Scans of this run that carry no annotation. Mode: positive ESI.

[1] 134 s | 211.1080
   ProductMz     Relative
     95.0059          100
     99.0019           61
    109.0250           29
    135.0457           22
     91.0102           19
    107.0445           14
    105.0295           13
     93.0269           12
     96.0098            8
    100.0062            7
    133.0669            7
    119.0226            6
     71.0009            6
    105.0032            6

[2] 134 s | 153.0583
   ProductMz     Relative
     95.0060          100
     91.0104           14
    105.0048           12
    107.0456            9
     93.0283            7
    107.0085            7
    109.0237            6
     96.0381            5

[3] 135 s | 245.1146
   ProductMz     Relative
     95.0060          100
     99.0021           66
    135.0453           25
    109.0249           24
    169.0923           21
    245.1128           20
    111.0402           14
    102.0507           13
    133.0649           13
    105.0290           12
    153.0569           11
    151.0797           10
     81.0249            8
    123.0778            7

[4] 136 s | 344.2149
   ProductMz     Relative
     89.0154          100
    133.0502           78
    177.0824           19
    342.1826           12
    327.1868            9
     86.9998            6
    165.0606            5
    147.0476            5
    139.0426            5
    134.0546            5
    135.0443            5
    326.1817            5
    145.0677            5
     90.0196            5

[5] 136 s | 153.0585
   ProductMz     Relative
     95.0062          100
    105.0044           35
     96.0091           13
     91.0109           10
    107.0077            9
     76.9930            8
     88.9276            5
    116.0271            5

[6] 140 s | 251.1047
   ProductMz     Relative
    251.1055          100
    145.0666           14
     91.0108           14
     95.0058           14
    169.0928           13
    109.0254           12
    119.0480           12
    159.0490           12
    135.0456           11
    105.0285           10
    131.0505           10
    107.0454           10
    123.0425            8
    175.0830            8

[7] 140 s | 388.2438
   ProductMz     Relative
     89.0156          100
    133.0505           74
    177.0829           27
    118.0477           15
    216.0444           11
    123.0420           10
    153.0581           10
    281.0892           10
    254.0938            8
    371.2140            8
    386.2182            7
    282.0888            7
    107.0452            7
    195.0925            7

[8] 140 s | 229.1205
   ProductMz     Relative
     95.0063          100
     99.0020           47
    109.0244           23
    111.0410           11
    123.0427           10
    135.0427            9
    105.0281            8
    107.0455            8
     93.0260            8
    153.0582            8
     96.0096            7
    133.0645            7
    131.0477            6
    149.0606            6

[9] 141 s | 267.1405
   ProductMz     Relative
    149.0627          100
    173.0665           86
    109.0245           77
    145.0673           77
    131.0499           75
    123.0424           74
    119.0463           73
    189.0634           66
     91.0118           63
    191.0793           62
    147.0480           57
    107.0452           56
    105.0290           56
    143.0516           55

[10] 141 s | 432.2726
   ProductMz     Relative
    133.0502          100
     89.0154           95
    177.0830           28
    415.2431           10
    221.1156            6
    134.0532            5
    123.0420            5
     86.9996            5
    122.0340            4
    107.0293            4
    131.0345            4
     90.0189            4
    118.0475            3
    151.0427            3

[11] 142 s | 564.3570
   ProductMz     Relative
    133.0501          100
     89.0156           57
    177.0829           40
    547.3287           15
    323.1309           10
    481.2563           10
    221.1138            9
    297.1505            8
    548.3299            7
    134.0537            7
    123.0405            7
    118.0485            6
    281.1168            6
    325.1450            6

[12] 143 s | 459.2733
   ProductMz     Relative
     89.0156          100
    133.0502           74
    177.0828           19
    123.0433           17
     86.9985           13
    118.0486           12
    161.0649           10
    139.0407            9
    149.0628            9
    134.0531            7
    147.0837            7
    151.0436            7
    122.0330            7
    165.0625            6

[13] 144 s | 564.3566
   ProductMz     Relative
    133.0501          100
     89.0159           63
    177.0833           43
    547.3263           16
    297.1518           13
    221.1145           10
     86.9997            7
    323.1317            6
    562.2973            6
    131.0351            6
    122.0324            6
    134.0539            6
    548.3329            5
    307.1373            5

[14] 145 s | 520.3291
   ProductMz     Relative
    133.0502          100
     89.0156           72
    177.0830           37
    503.3028           11
    134.0542           11
     87.0000            6
    221.1141            6
    251.1044            5
     90.0197            5
    178.0862            5
    122.0337            3
    504.3079            3
    107.0293            3
    131.0335            3

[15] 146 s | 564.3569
   ProductMz     Relative
    133.0501          100
     89.0155           55
    177.0832           45
    547.3309           15
    134.0542            8
    221.1147            8
    548.3338            6
     86.9998            5
    131.0349            5
    175.0679            4
    178.0880            4
    564.3565            3
     90.0194            3
    265.1439            3

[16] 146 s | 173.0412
   ProductMz     Relative
    155.0281          100
    104.0085           38
    128.0128           33
    173.0414           23
    156.0316           11
    145.0426            9
    129.0154            3
    105.0082            3
     95.0066            2

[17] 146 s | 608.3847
   ProductMz     Relative
    133.0503          100
     89.0154           57
    177.0834           38
    591.3562           18
    134.0540           10
    325.1481            9
    221.1150            9
    323.1320            9
    311.1324            7
     86.9997            7
    592.3607            6
    175.0685            6
    608.3848            6
    307.1367            6

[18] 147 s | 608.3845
   ProductMz     Relative
    133.0502          100
     89.0157           55
    177.0832           44
    591.3588           14
    221.1150            9
     86.9995            8
    592.3609            6
    131.0343            6
    134.0535            6
    608.3843            5
    178.0872            5
    265.1457            5
    175.0673            4
    325.1476            4

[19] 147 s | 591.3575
   ProductMz     Relative
    133.0504          100
     89.0156           80
    177.0830           33
    307.1340           10
    131.0350            9
    118.0469            9
    134.0557            8
    325.1512            8
    102.9984            8
     86.9996            7
    165.0607            6
    323.1305            6
    281.1172            5
    311.1321            5

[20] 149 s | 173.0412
   ProductMz     Relative
    155.0284          100
    104.0085           39
    128.0129           33
    173.0415           22
    156.0313           12
    145.0426            9
    105.0085            4
    129.0146            3
     95.0061            3
     76.9921            2

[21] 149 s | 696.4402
   ProductMz     Relative
    133.0501          100
     89.0157           50
    177.0833           45
    679.4127           16
    696.4424           11
    221.1146            9
    131.0347            7
    175.0677            6
    134.0533            6
     86.9994            6
    680.4163            5
    178.0858            4
    309.1737            4
    265.1453            3

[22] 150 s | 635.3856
   ProductMz     Relative
    133.0498          100
     89.0156           79
    351.1659           73
    160.0111           67
    177.0850           54
    329.0997           51
    102.9983           48
    307.1362           46
    106.0242           38
    325.1479           36
    123.0425           35
    353.1836           30
    331.1164           30
    367.1945           30

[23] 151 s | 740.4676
   ProductMz     Relative
    133.0501          100
     89.0156           52
    177.0830           42
    740.4678           14
    723.4419           11
    131.0339           10
    221.1152            9
    175.0681            7
     86.9993            7
    724.4448            7
    134.0531            6
    178.0864            5
    309.1737            4
    265.1472            4

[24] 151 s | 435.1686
   ProductMz     Relative
    132.0084          100
    150.0222           15
    106.0246           12
    133.0119            9
    225.0793            9
     93.0114            8
    325.1041            7
    269.0737            7
    417.1579            5
    133.0509            4
     89.0154            4
     74.9970            4
    206.0563            3
    343.1168            3

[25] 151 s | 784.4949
   ProductMz     Relative
    133.0504          100
    177.0835           50
     89.0155           46
    784.4956           19
    767.4692           18
    221.1147           11
    131.0335            9
    175.0671            8
     86.9993            7
    134.0536            6
    768.4731            6
    265.1454            5
    178.0871            4
    309.1731            4

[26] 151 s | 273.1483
   ProductMz     Relative
    273.1481          100
    116.0322           19
    214.1544           13
    102.0135            8
    135.0455            7
    109.0253            6
    133.0646            5
    111.0408            5
    137.0613            5
    111.0040            5
    147.0826            4
    149.0635            4
    105.0282            4
    123.0428            4

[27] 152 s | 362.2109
   ProductMz     Relative
    362.2152          100
    345.0783           46
    360.2079           45
    109.0249           39
    121.0641           32
    123.0423           31
    163.0814           29
    132.0084           29
    135.0455           28
    165.0605           28
    161.0622           28
    107.0445           27
    133.0612           27
    344.2065           27

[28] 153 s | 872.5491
   ProductMz     Relative
    133.0503          100
    177.0829           43
     89.0157           38
    343.1160           26
    872.5493           22
    855.5227           15
    435.1680           14
    417.1583           13
    221.1147           11
     86.9995            9
    134.0536            8
    131.0344            7
     93.0116            7
    344.1190            6

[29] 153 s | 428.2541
   ProductMz     Relative
    133.0504          100
     89.0157           97
    177.0843           37
    123.0420           22
    102.0267           20
    135.0453           19
    124.0438           19
    165.0600           18
    167.0763           16
    159.0846           15
     72.9806           15
    127.0377           15
    134.0545           15
     86.9990           15

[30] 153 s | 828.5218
   ProductMz     Relative
    133.0501          100
    457.1520           71
     89.0162           63
    343.1165           61
    177.0831           60
    435.1675           26
    417.1595           26
    828.5116           22
    409.2132           21
    221.1109           20
    397.0368           19
    118.0478           19
    811.5007           17
    489.0887           17

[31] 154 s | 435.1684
   ProductMz     Relative
    132.0085          100
    150.0223           20
     93.0112           13
    106.0245           11
    225.0797            9
    325.1031            8
    269.0730            7
    133.0122            7
     74.9971            7
    123.0429            5
    417.1596            5
    135.0449            4
    145.0671            4
    133.0645            4

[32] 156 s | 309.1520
   ProductMz     Relative
    309.1518          100
    307.1357           53
    135.0450           18
    122.0231           14
    109.0253           10
    291.1396           10
    133.0658           10
    150.0221           10
    175.0836            9
    147.0461            9
    107.0454            8
    289.1296            8
    149.0631            8
    123.0429            8

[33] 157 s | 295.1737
   ProductMz     Relative
    135.0451          100
    159.0849           82
    109.0242           60
    107.0449           59
    123.0426           54
     99.0024           45
    133.0654           41
    153.0588           41
    119.0471           38
    157.0693           37
    149.0633           36
    145.0674           36
    131.0504           35
     95.0424           31

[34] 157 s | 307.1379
   ProductMz     Relative
    219.0333          100
    201.0208           36
    307.1353           32
    220.0365           19
    245.0500           11
    131.0500           10
    147.0471           10
    109.0243           10
    149.0623            9
    143.0512            8
    277.0565            8
    119.0461            8
    145.0686            8
    133.0642            7

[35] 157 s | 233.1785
   ProductMz     Relative
    151.0899          100
    233.1793           93
     68.9958           29
    152.0929           10
    119.0479            6
    131.0502            6
     83.0403            6
    129.0348            5
    128.0251            5
    145.0676            4
    175.0818            4
    145.0317            3
    142.0424            3
    117.0319            3

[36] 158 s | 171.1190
   ProductMz     Relative
     71.9964          100
     83.0400           34
    171.1200           26
     89.0262           15
     91.0105            4
    141.0342            4
    143.0516            3
     72.9994            3
    123.0417            3
    130.0410            3
     84.0431            3
     81.0241            2
    131.0495            2
    157.0409            2

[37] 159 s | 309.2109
   ProductMz     Relative
    135.0453          100
    109.0251           77
    119.0473           75
    123.0432           75
    133.0657           67
    132.0087           60
    159.0851           58
    149.0631           56
    161.0644           55
     99.0024           50
    145.0676           48
    157.0697           47
    131.0511           47
    106.0241           47

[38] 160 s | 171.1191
   ProductMz     Relative
     71.9963          100
     89.0266           24
     83.0399           21
    171.1197           16
    141.0357            5
     79.0078            4
    115.0155            4
    128.0241            3
    129.0351            3
    119.0483            3
    123.0430            2
    105.0298            2

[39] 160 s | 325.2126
   ProductMz     Relative
     91.0107          100
    233.1425           88
     86.0517           45
     84.0354           21
    234.1456           14
    123.0418           10
    159.0851            9
    325.2127            8
    135.0447            7
     92.0140            7
    145.0664            7
    109.0248            6
    107.0451            6
    119.0469            5

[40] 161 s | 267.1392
   ProductMz     Relative
    145.0675          100
    191.0787           75
    131.0498           73
    267.1376           61
    119.0479           51
    171.0865           51
    105.0292           48
    123.0431           44
    159.0846           43
    173.0664           43
    107.0451           40
    147.0830           39
    109.0250           38
     93.0267           36

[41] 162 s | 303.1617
   ProductMz     Relative
    303.1619          100
    145.0668           13
    199.0253           12
    107.0446           11
    163.0790           10
    133.0653            9
    259.1482            9
    123.0428            9
     81.0242            8
    119.0467            8
    105.0295            8
     95.0429            8
    135.0448            8
     97.0227            7

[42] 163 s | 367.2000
   ProductMz     Relative
    123.0431          100
    365.1819           88
    149.0630           85
    109.0245           84
    107.0449           82
    133.0654           76
    119.0467           75
    135.0460           73
    161.0640           67
     99.0026           67
    145.0666           66
    367.1987           63
    121.0628           60
    153.0597           58

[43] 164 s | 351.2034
   ProductMz     Relative
    153.0587          100
    349.1231          100
    109.0250           58
     99.0021           56
    133.0659           54
    145.0681           51
    135.0456           46
    147.0833           45
    149.0632           37
    123.0434           36
    159.0848           35
    157.0683           34
    119.0475           34
    107.0443           33

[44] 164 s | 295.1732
   ProductMz     Relative
    153.0584          100
    109.0247           76
    135.0446           73
    159.0847           72
    123.0433           69
    149.0626           64
    145.0669           56
     93.0266           56
     97.0223           53
    133.0658           53
    107.0448           52
    157.0692           52
    131.0497           50
    119.0478           47

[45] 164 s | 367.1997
   ProductMz     Relative
    135.0449          100
    109.0245           89
     99.0021           88
    149.0635           87
    365.1806           77
    145.0680           77
    133.0650           72
    119.0472           70
    107.0456           69
    165.0598           67
    147.0473           61
    127.0385           61
    123.0434           59
    157.0695           56

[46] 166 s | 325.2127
   ProductMz     Relative
     91.0105          100
    233.1426           90
     86.0514           44
     84.0357           23
    323.1693           18
    234.1459           12
    123.0430           11
    325.2118            8
    121.0631            8
    133.0649            8
    135.0447            8
    161.0660            8
    119.0478            7
    105.0286            7

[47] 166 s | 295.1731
   ProductMz     Relative
    133.0654          100
    107.0442           98
    135.0454           95
    145.0672           84
    153.0581           83
    109.0241           82
    159.0862           79
    123.0427           78
    131.0493           78
    119.0473           77
    105.0294           71
    175.0830           67
    157.0691           65
     93.0268           65

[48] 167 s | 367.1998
   ProductMz     Relative
    365.1815          100
    123.0433           89
    161.0650           89
    105.0284           86
     99.0013           82
    135.0461           82
    149.0636           81
    109.0248           75
    121.0630           72
    107.0440           63
    133.0650           61
    119.0488           59
    145.0675           57
    147.0476           56

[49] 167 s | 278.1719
   ProductMz     Relative
    191.0585          100
    105.0289           84
    117.0309           82
    233.1095           81
     91.0109           77
    218.0835           59
    155.0531           50
    205.0754           49
    145.0677           40
    278.1715           39
    179.0570           37
    204.0667           36
    119.0474           36
    133.0661           35

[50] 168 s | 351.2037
   ProductMz     Relative
    153.0585          100
    349.1842           89
    135.0453           79
    123.0434           75
    151.0789           73
    109.0247           71
    133.0648           68
    161.0660           58
    131.0489           57
    149.0633           56
    351.2012           55
    187.0846           55
    147.0833           54
    145.0669           52

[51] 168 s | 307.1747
   ProductMz     Relative
    145.0680          100
    119.0482           77
    161.0658           76
    133.0649           72
    135.0453           71
    123.0434           69
    159.0868           66
    131.0495           63
    105.0291           58
    163.0798           55
    121.0266           54
    147.0824           54
    157.0699           52
    137.0612           50

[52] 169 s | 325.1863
   ProductMz     Relative
    123.0432          100
    137.0610           83
    121.0640           75
    135.0449           75
    133.0662           74
    145.0680           73
    139.0395           69
    147.0842           65
    149.0635           64
    159.0852           61
     95.0427           60
    109.0610           58
    323.1684           58
    161.0642           56

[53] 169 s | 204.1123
   ProductMz     Relative
     91.0103          100
    145.0670           50
    117.0314           39
    105.0287           34
    143.0510           22
    130.0407           12
    145.0309           12
    128.0259           11
    129.0340            8
    155.0275            7
    141.0337            7
     92.0140            6
    131.0485            6
    115.0157            6

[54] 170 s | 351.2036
   ProductMz     Relative
    143.0260          100
    304.0919          100
    217.0359           81
    189.0389           62
    123.0424           44
    107.0453           41
    149.0636           35
    305.0969           35
    119.0473           34
    133.0650           33
    145.0673           33
    135.0442           31
    125.0583           31
    159.0859           30

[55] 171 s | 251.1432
   ProductMz     Relative
    151.0415          100
    123.0429           68
    105.0292           67
    149.0630           60
    182.0213           54
    133.0658           53
    131.0488           51
    107.0451           48
     91.0109           42
    181.0486           41
    145.0681           41
    175.0821           37
    133.0289           37
    119.0473           35

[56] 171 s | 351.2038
   ProductMz     Relative
    233.1682          100
    234.1711           19
    217.1344           18
    109.0613           15
    135.0455           14
    133.0656           13
    107.0454           12
    177.0981           12
    123.0423            9
    159.0848            9
    145.0675            9
    161.0649            9
    351.1995            8
    349.1842            8

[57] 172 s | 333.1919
   ProductMz     Relative
    151.0424          100
    119.0474           76
    157.0695           71
    145.0683           69
    133.0650           63
    121.0635           59
    189.0997           55
    131.0501           53
    149.0632           51
    135.0439           48
    143.0510           48
    159.0863           46
    107.0452           45
    105.0295           42

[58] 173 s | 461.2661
   ProductMz     Relative
    389.2416          100
    461.2646           84
    390.2448           18
    123.0426           13
    145.0672           12
    159.0851           11
    133.0654           10
    459.2313           10
    459.2623           10
    135.0444           10
    107.0458            9
    153.0593            9
    165.0592            8
    111.0408            8

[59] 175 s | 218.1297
   ProductMz     Relative
     91.0105          100
    145.0674           59
    117.0309           38
    129.0332           38
    105.0288           34
    218.1300           28
    143.0509           17
    130.0397           13
    157.0700           10
    128.0250           10
     92.0138            7
    146.0699            6
    176.0782            6
    115.0150            6

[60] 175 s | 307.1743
   ProductMz     Relative
    161.0650          100
    135.0457           46
    187.0837           45
    189.0634           44
    227.1214           41
    133.0653           35
    212.0947           33
    201.1011           29
    123.0424           28
    157.0678           25
    107.0452           23
    159.0490           23
    163.0440           22
    185.0678           22

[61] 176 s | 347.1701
   ProductMz     Relative
    347.1695          100
    226.1928           92
    119.0480           54
    157.0688           40
    171.0875           40
    145.0664           39
    133.0659           37
    121.0633           34
    143.0507           33
    135.0455           33
    123.0426           33
    109.0239           31
    107.0451           30
    131.0492           30

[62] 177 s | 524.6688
   ProductMz     Relative
    160.0114          100
    333.0768           42
    106.0244           22
    113.9982           17
    259.0509           15
    201.0403           11
    334.0800            9
    208.0825            8
    191.0540            8
    161.0146            7
    162.0077            5
    173.0413            5
    217.0393            5
    213.0420            5

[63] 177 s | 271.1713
   ProductMz     Relative
    149.0994          100
    109.0612           81
    121.0643           72
     95.0431           57
    119.0472           55
    107.0449           53
    106.0245           47
    133.0660           46
    145.0672           35
    123.0432           32
    137.0596           31
    135.0834           30
    189.1367           29
     91.0100           25

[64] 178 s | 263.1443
   ProductMz     Relative
    165.0239          100
    107.0087           49
    161.0648           44
    207.0766           35
    133.0652           18
    220.1819           18
    105.0291           16
    159.0587           15
     91.0108           15
    149.0637           13
    133.0290           11
    179.0410           11
    131.0490           10
    119.0474            9

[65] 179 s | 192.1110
   ProductMz     Relative
    119.0119          100
     91.0107           51
    109.0248           24
    192.1116           11
    120.0148           10
     92.0145            6
    118.0253            6
     71.9970            3
    100.0331            3

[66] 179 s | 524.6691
   ProductMz     Relative
    160.0117          100
    333.0766           38
    106.0242           23
    113.9984           18
    259.0521           18
    201.0396           12
    334.0818            9
    191.0550            8
    161.0152            8
    522.3060            7
    173.0416            7
    213.0412            6
    208.0842            6
    217.0410            5

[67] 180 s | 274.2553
   ProductMz     Relative
    274.2573          100
    156.1065           34
    105.0301           29
    121.0637           28
    107.0448           28
    131.0490           27
    132.0097           24
     88.0318           21
    106.0259           19
     95.0433           19
    145.0672           18
    187.0851           18
    123.0797           18
    109.0609           18

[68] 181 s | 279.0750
   ProductMz     Relative
    219.0335          100
    279.0760           54
    201.0206           36
    234.2003           21
    220.0373           14
    137.0616            9
    173.0221            8
    109.0608            8
    119.0470            7
    107.0449            7
    105.0288            6
    202.0222            6
    145.0653            5
    123.0426            5

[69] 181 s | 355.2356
   ProductMz     Relative
    121.0270          100
    123.0425           95
    307.1938           80
    107.0454           78
    137.0613           65
    240.2107           63
    121.0641           60
    145.0675           60
    173.1044           60
    119.0468           59
    109.0258           58
    111.0407           53
    161.1012           53
    149.0984           51

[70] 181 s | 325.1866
   ProductMz     Relative
    123.0423          100
    121.0270           87
    151.0432           71
    119.0476           67
    121.0632           67
    281.1704           61
    109.0254           60
    149.0634           54
    163.0804           50
    111.0402           47
    109.0611           45
    135.0463           42
    125.0578           40
    107.0449           38

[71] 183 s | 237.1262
   ProductMz     Relative
    107.0087          100
    135.0452           60
     91.0113           12
    105.0288            9
    107.0449            8
    119.0476            8
     95.0068            7
    109.0614            7
     95.0424            7
    149.0624            6
    133.0284            6
    108.0120            6
    133.0646            6
    121.0614            5

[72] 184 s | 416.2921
   ProductMz     Relative
    175.0828          100
    133.0289           74
    325.1871           72
    161.0649           70
    311.1709           60
     89.0158           38
    135.0450           38
    149.0631           34
    219.1152           33
    121.0267           33
    147.0468           33
    133.0501           27
    147.0832           16
    176.0855           15

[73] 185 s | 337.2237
   ProductMz     Relative
    175.0832          100
    149.0626          100
    161.0648           97
    123.0428           89
    133.0294           74
    145.0674           71
    135.0442           62
    105.0292           62
    133.0648           59
    121.0628           54
    107.0449           53
    119.0478           52
    147.0477           49
    147.0833           47

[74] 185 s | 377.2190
   ProductMz     Relative
    377.2187          100
    132.0667           19
    105.0285           18
    123.0426           15
    375.2024           14
    147.0817           13
    119.0472           12
    107.0447           12
    157.0309           11
    157.0685           11
    133.0663            9
    135.0821            9
    121.0641            9
    159.0827            9

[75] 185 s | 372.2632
   ProductMz     Relative
    123.0431          100
    281.1572           91
    135.0457           75
    149.0630           75
    159.0842           67
    329.1817           67
    161.0647           64
    175.0814           63
    267.1397           60
    137.0618           58
    119.0477           57
    133.0289           53
    370.3037           52
    133.0531           50

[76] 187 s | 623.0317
   ProductMz     Relative
    623.0333          100
    540.0040           89
    477.9838           31
    558.0151           28
    393.9611           19
    475.9888           16
    621.4195           13
    455.9800           12
    413.9695           12
    541.0048           10
    415.9658           10
    331.9404            9
    351.9460            7
    289.9267            6

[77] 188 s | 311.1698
   ProductMz     Relative
    209.0925          100
    153.0222           24
    237.0905           18
    191.0792           15
    123.0431           15
    210.0958           13
    111.0040            9
    121.0633            8
    181.0943            8
    163.0801            7
    268.2458            7
    137.0614            7
    109.0611            7
    133.0650            5

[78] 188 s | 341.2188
   ProductMz     Relative
    137.0609          100
    173.0666           79
    123.0435           72
    121.0631           69
    109.0619           66
    149.0998           57
    147.0840           56
    107.0448           55
     98.9420           54
    151.0789           51
    145.0670           49
    135.0815           46
    159.0861           44
    123.0792           44

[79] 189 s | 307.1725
   ProductMz     Relative
    135.0453          100
    147.0471           43
    223.1095           31
    173.0670           27
    191.0798           25
    119.0477           19
    123.0429           18
    165.0605           16
    209.0929           16
    107.0091           16
    149.0627           15
    145.0672           13
    158.0418           12
    161.0655           12

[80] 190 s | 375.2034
   ProductMz     Relative
    375.2037          100
    269.2486           18
    157.0300           14
    268.2435           10
    270.2512            8
    290.1316            6
    127.0005            5
    119.0471            4
    156.0450            4
    111.0026            4
    123.0457            4
    373.2438            4
    149.0631            4
    109.0616            3

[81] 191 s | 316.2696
   ProductMz     Relative
    255.2118          100
     88.0313           44
    106.0457           26
    256.2154           18
     70.0170            6
     95.0425            6
    268.0782            5
    109.0608            4
    316.2695            4
    107.0470            2
    123.0794            2
    257.2186            2

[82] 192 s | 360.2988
   ProductMz     Relative
    255.2117          100
    132.0659           70
    256.2145           16
    114.0521           12
    360.2995            9
    150.0797            8
    133.0683            7
     88.0314            4
     95.0430            2
     70.0167            2
    107.0451            2

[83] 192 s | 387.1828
   ProductMz     Relative
    174.9863          100
    331.1176           38
    123.0432           28
    331.1763           25
    109.0612           22
    133.0650           22
    251.1055           19
    147.0841           19
    125.0588           17
    123.0792           17
    275.0507           17
    255.2118           17
    135.0452           15
    121.0635           14

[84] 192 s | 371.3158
   ProductMz     Relative
    123.0429          100
    268.2442           40
    121.0632           32
     95.0421           28
    137.0604           26
    109.0602           20
    123.0795           15
    269.2464           15
    161.0999           14
     81.0240           13
    163.0799           13
    119.0476           13
    133.0646           13
    107.0446           13

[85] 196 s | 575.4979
   ProductMz     Relative
    288.2359          100
    226.1938           81
    106.0453           33
    289.2388           22
    573.3071           17
    227.1927           13
    244.2043           10
    153.0579            9
     88.0316            7
    310.2200            7
    147.0819            7
    145.0685            5
    123.0427            5
    109.0240            5

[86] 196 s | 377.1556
   ProductMz     Relative
    257.0523          100
    157.0697           73
    219.0326           58
    193.0744           53
    203.0361           37
    359.1456           35
    133.0296           30
    115.0158           24
    185.0235           22
    201.0195           22
    175.0825           21
    117.0307           18
    258.0554           18
    135.0818           14

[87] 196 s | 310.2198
   ProductMz     Relative
    121.0636          100
    123.0432           69
    310.2209           63
    109.0614           61
    157.0693           57
     95.0429           51
    119.0475           51
    149.0998           46
    107.0453           42
    135.0826           41
    133.0662           39
    143.0513           36
    123.0783           35
    105.0291           34

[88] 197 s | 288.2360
   ProductMz     Relative
    243.1529          100
    106.0454           41
    226.1940           37
    227.1780           34
    271.1514           23
    244.1566           20
     88.0315           19
    213.1037           13
    145.0677           12
    228.1285           11
    270.2232           10
    173.0662           10
    185.1051            9
    201.0647            8

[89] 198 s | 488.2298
   ProductMz     Relative
    118.0478          100
    115.0364           84
    129.0537           58
    123.0426           52
     97.0218           46
    375.1409           42
    485.2791           33
    445.2694           30
    485.3887           29
    159.0846           29
    137.0611           26
    166.0552           25
    119.0475           23
    109.0614           22

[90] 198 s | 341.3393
   ProductMz     Relative
    283.2457          100
     88.0314           29
    296.2781           24
    106.0458           20
    297.2810            5
    284.2491            4
     70.0164            4
     95.0423            3
    341.3401            3
    109.0613            2

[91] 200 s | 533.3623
   ProductMz     Relative
    533.3623          100
    197.0660           59
    531.3461           48
    147.0475           35
    198.0658           31
    337.1040           26
    196.0666           20
    180.9737           19
    335.1019           14
    339.1006           12
    235.0426           10
    147.0832            7
    403.1357            7
    199.0644            7

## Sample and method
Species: Pseudo-nitzschia multistriata
Mass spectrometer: impact HD
Study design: and exo-metabolomes of different Pseudo-nitzschia multistriata diatom strains were profiled by LC-MS/MS. Cell pellets (endometabolome) and culture medium extracts (exometabolome) from many strains were analysed, together with medium blanks and QC runs.
Preparation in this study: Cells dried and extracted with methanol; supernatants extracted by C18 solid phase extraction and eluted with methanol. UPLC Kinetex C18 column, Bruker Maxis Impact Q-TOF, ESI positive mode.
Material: culture supernatant (exometabolome)
Extract: methanol; C18 solid phase extraction
Study: Pseudo-nitzschia multistriata
Tags: Pseudo-nitzschia, Natural Products, Endometabolome, Exometabolome
